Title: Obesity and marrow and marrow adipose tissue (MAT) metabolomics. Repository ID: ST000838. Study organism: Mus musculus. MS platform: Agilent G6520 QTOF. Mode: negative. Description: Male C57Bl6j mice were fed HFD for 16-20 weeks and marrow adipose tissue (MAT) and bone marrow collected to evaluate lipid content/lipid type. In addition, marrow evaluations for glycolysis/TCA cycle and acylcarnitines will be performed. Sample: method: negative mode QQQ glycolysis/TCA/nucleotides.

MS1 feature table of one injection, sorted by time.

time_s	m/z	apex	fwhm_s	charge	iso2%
516	265.147	7.3e2	12	-	-
517	212.931	1.1e3	25	-	-
517	587.346	7.3e2	32	-	-
518	299.205	9.4e2	56	-	-
518	340.037	6.9e2	15	-	-
519	262.063	7.0e2	10	-	-
520	297.032	1.0e3	54	-	-
521	486.251	7.4e2	4	-	-
521	272.888	6.8e2	25	-	-
523	276.933	7.6e2	11	-	-
524	390.130	8.9e2	26	-	-
524	290.071	8.0e2	23	-	-
525	470.255	1.1e3	21	-	-
525	280.988	9.0e2	61	-	-
525	155.867	7.9e2	36	-	-
525	431.181	7.4e2	31	-	-
525	338.900	7.2e2	73	-	-
525	527.286	6.8e2	21	-	-
526	421.226	8.4e2	52	-	-
527	370.874	7.5e2	46	-	-
528	262.066	8.1e2	9	-	-
528	230.992	7.3e2	8	-	-
529	260.922	8.3e2	19	-	-
529	325.187	8.1e2	34	-	-
529	335.906	7.0e2	26	-	-
530	367.061	6.9e2	9	-	-
531	402.999	9.3e2	64	-	-
531	293.179	7.4e2	19	-	-
531	517.285	6.8e2	11	-	-
531	270.900	6.7e2	10	-	-
534	311.911	1.2e3	82	-	-
534	212.932	1.2e3	24	-	-
534	313.912	1.0e3	38	-	-
534	259.928	1.0e3	13	-	-
534	486.256	9.9e2	14	-	-
534	275.056	7.8e2	25	-	-
534	527.280	6.7e2	16	-	-
535	318.067	9.0e2	43	-	-
535	332.918	8.7e2	13	-	-
536	128.035	1.2e3	63	-	-
